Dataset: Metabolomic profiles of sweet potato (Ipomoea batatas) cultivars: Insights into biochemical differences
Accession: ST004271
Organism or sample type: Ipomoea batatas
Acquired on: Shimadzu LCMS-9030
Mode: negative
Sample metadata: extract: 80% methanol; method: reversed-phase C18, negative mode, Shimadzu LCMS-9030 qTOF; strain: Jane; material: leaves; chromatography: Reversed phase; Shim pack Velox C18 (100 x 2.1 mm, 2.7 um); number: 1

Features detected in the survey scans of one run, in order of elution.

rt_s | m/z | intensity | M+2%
442 | 476.7488 | 1.6e3 | -
442 | 481.8424 | 1.4e3 | -
442 | 433.3350 | 1.2e3 | -
442 | 596.4099 | 1.1e3 | -
442 | 482.8566 | 1.0e3 | -
442 | 481.1626 | 9.6e2 | -
443 | 446.0697 | 3.8e3 | -
443 | 927.5032 | 3.3e3 | -
443 | 980.5274 | 2.0e3 | -
443 | 600.1611 | 1.9e3 | -
443 | 481.8759 | 1.5e3 | -
443 | 448.1153 | 1.4e3 | -
443 | 481.6367 | 1.3e3 | -
443 | 481.1811 | 1.1e3 | -
443 | 576.3395 | 1.0e3 | -
443 | 433.3501 | 3.2e3 | -
443 | 481.4879 | 2.7e3 | -
443 | 854.4689 | 2.2e3 | -
443 | 447.5812 | 1.9e3 | -
443 | 447.2041 | 1.7e3 | -
443 | 446.9712 | 1.7e3 | -
443 | 482.2224 | 1.1e3 | -
443 | 482.6459 | 1.1e3 | -
443 | 476.5680 | 1.0e3 | -
443 | 446.1465 | 2.4e3 | -
443 | 889.4836 | 2.2e3 | -
443 | 447.3461 | 1.8e3 | -
443 | 595.4016 | 1.1e3 | -
443 | 482.1976 | 1.1e3 | -
443 | 477.5022 | 1.0e3 | -
443 | 964.5289 | 2.2e3 | -
443 | 446.9428 | 1.2e3 | -
443 | 481.5810 | 1.2e3 | -
443 | 613.1503 | 1.2e3 | -
443 | 884.5075 | 1.1e3 | -
443 | 476.4801 | 1.1e3 | -
443 | 482.5945 | 1.0e3 | -
443 | 446.6001 | 3.1e3 | -
443 | 482.7784 | 1.6e3 | -
443 | 902.4695 | 1.5e3 | -
443 | 937.4852 | 1.2e3 | -
443 | 407.3299 | 1.1e3 | -
443 | 481.6648 | 1.1e3 | -
443 | 477.1843 | 1.0e3 | -
443 | 482.9222 | 9.8e2 | -
444 | 566.1348 | 3.0e3 | -
444 | 447.0018 | 1.9e3 | -
444 | 447.3301 | 1.3e3 | -
444 | 962.3704 | 9.7e2 | -
444 | 482.3934 | 3.7e3 | -
444 | 959.5483 | 2.4e3 | -
444 | 482.8016 | 1.8e3 | -
444 | 599.1709 | 1.5e3 | -
444 | 476.8217 | 1.2e3 | -
444 | 481.9411 | 2.6e3 | -
444 | 481.8920 | 1.5e3 | -
444 | 443.3041 | 1.1e3 | -
444 | 556.7211 | 9.6e2 | -
444 | 555.7787 | 9.5e2 | -
444 | 557.4153 | 2.0e3 | -
444 | 555.5490 | 1.8e3 | -
444 | 556.0263 | 1.6e3 | -
444 | 481.9144 | 1.4e3 | -
444 | 481.5466 | 1.2e3 | -
444 | 482.0349 | 1.1e3 | -
445 | 555.8507 | 1.4e3 | -
445 | 557.1696 | 1.0e3 | -
445 | 561.1583 | 9.7e2 | -
445 | 556.2046 | 1.7e3 | -
445 | 481.4633 | 1.6e3 | -
445 | 481.6015 | 1.5e3 | -
445 | 481.7757 | 1.4e3 | -
445 | 481.5124 | 1.3e3 | -
445 | 556.8896 | 1.2e3 | -
445 | 447.7184 | 1.2e3 | -
445 | 556.6897 | 1.0e3 | -
445 | 556.0670 | 1.8e3 | -
445 | 446.9204 | 1.2e3 | -
445 | 483.1285 | 1.0e3 | -
445 | 975.4038 | 9.5e2 | -
445 | 556.1706 | 3.5e3 | -
445 | 555.5388 | 2.4e3 | -
445 | 559.2907 | 1.6e3 | -
445 | 481.8811 | 1.1e3 | -
445 | 557.0352 | 1.0e3 | -
446 | 545.2839 | 3.7e3 | -
446 | 556.4095 | 3.1e3 | -
446 | 446.7739 | 2.7e3 | -
446 | 482.1357 | 1.9e3 | -
446 | 595.1697 | 1.6e3 | -
446 | 476.4305 | 1.3e3 | -
446 | 445.1130 | 1.2e3 | -
446 | 555.6099 | 1.2e3 | -
446 | 445.4321 | 2.1e3 | -
446 | 556.4934 | 1.2e3 | -
446 | 481.5244 | 1.1e3 | -
446 | 556.8075 | 9.9e2 | -
446 | 556.7766 | 9.8e2 | -
446 | 556.4326 | 2.3e3 | -
446 | 445.1596 | 1.8e3 | -
447 | 556.2151 | 1.9e3 | -
447 | 481.7417 | 1.7e3 | -
447 | 481.9872 | 1.1e3 | -
447 | 545.2748 | 1.8e3 | -
447 | 445.5313 | 1.7e3 | -
447 | 407.3313 | 1.4e3 | -
447 | 555.7720 | 1.1e3 | -
447 | 556.8587 | 1.1e3 | -
448 | 557.1636 | 1.1e3 | -
448 | 573.2948 | 1.1e3 | -
448 | 481.6867 | 1.0e3 | -
448 | 557.3900 | 9.6e2 | -
448 | 879.4099 | 3.3e3 | -
448 | 445.7594 | 2.9e3 | -
448 | 555.8665 | 1.3e3 | -
448 | 447.5444 | 1.1e3 | -
448 | 555.5204 | 1.0e3 | -
448 | 481.8104 | 9.8e2 | -
448 | 821.5348 | 1.6e3 | -
448 | 476.4017 | 1.3e3 | -
448 | 447.3754 | 9.5e2 | -
448 | 445.5469 | 2.3e3 | -
448 | 545.2922 | 1.3e3 | -
448 | 459.2321 | 1.0e3 | -
449 | 476.2091 | 1.0e3 | -
449 | 543.2138 | 3.1e3 | -
449 | 556.1147 | 1.8e3 | -
449 | 481.5400 | 1.5e3 | -
449 | 899.3857 | 1.5e3 | -
449 | 966.5866 | 1.9e3 | -
449 | 475.2089 | 1.8e3 | -
449 | 977.3290 | 1.6e3 | -
450 | 481.3907 | 3.4e3 | -
450 | 555.5345 | 1.7e3 | -
450 | 600.1692 | 1.0e3 | -
450 | 555.8261 | 1.0e3 | -
450 | 880.4143 | 9.8e2 | -
450 | 445.8063 | 1.8e3 | -
450 | 875.4483 | 1.4e3 | -
450 | 447.5640 | 1.2e3 | -
450 | 556.4445 | 1.3e3 | -
450 | 581.2111 | 2.1e3 | -
450 | 446.0980 | 1.6e3 | -
450 | 482.0010 | 1.1e3 | -
450 | 481.8680 | 1.1e3 | -
450 | 967.5906 | 1.0e3 | -
451 | 567.3506 | 2.2e3 | -
451 | 481.8003 | 9.7e2 | -
451 | 407.3331 | 2.3e3 | -
451 | 445.7111 | 1.6e3 | -
451 | 446.9426 | 1.2e3 | -
451 | 505.1943 | 1.0e3 | -
451 | 445.9602 | 3.4e3 | -
451 | 555.5257 | 1.8e3 | -
451 | 481.3622 | 1.1e3 | -
451 | 447.3304 | 1.1e3 | -
451 | 446.4211 | 1.0e3 | -
452 | 445.1482 | 1.1e3 | -
452 | 556.4049 | 1.8e3 | -
452 | 445.6978 | 1.0e3 | -
452 | 893.4936 | 1.0e3 | -
452 | 446.2020 | 2.1e3 | -
452 | 445.6521 | 1.1e3 | -
452 | 353.2492 | 2.2e3 | -
452 | 481.1826 | 1.9e3 | -
452 | 927.5015 | 2.3e3 | -
452 | 481.1623 | 1.4e3 | -
452 | 521.1615 | 9.7e2 | -
453 | 445.8974 | 2.5e3 | -
453 | 527.3024 | 1.7e3 | -
453 | 545.2869 | 1.3e3 | -
453 | 482.7033 | 1.0e3 | -
453 | 482.4628 | 1.0e3 | -
453 | 556.2347 | 1.0e3 | -
453 | 556.4119 | 2.1e3 | -
453 | 556.1519 | 1.5e3 | -
453 | 482.7775 | 1.2e3 | -
453 | 481.6318 | 1.4e3 | -
453 | 855.4777 | 1.2e3 | -
453 | 482.5942 | 1.1e3 | -
453 | 482.6751 | 1.3e3 | -
453 | 555.8500 | 9.4e2 | -
454 | 482.0619 | 1.2e3 | -
454 | 482.8876 | 1.2e3 | -
454 | 407.3444 | 1.0e3 | -
454 | 985.5062 | 2.4e3 | -
454 | 482.5657 | 1.4e3 | -
454 | 555.5365 | 1.2e3 | -
454 | 446.0364 | 1.0e3 | -
454 | 481.8968 | 1.2e3 | -
454 | 460.2562 | 1.2e3 | -
454 | 445.4636 | 1.1e3 | -
454 | 600.1617 | 1.1e3 | -
454 | 555.7739 | 1.1e3 | -
454 | 601.2171 | 9.6e2 | -
454 | 482.8288 | 1.4e3 | -
454 | 556.4438 | 1.3e3 | -
454 | 445.5121 | 1.1e3 | -
454 | 576.1917 | 1.0e3 | -
454 | 481.6635 | 9.7e2 | -
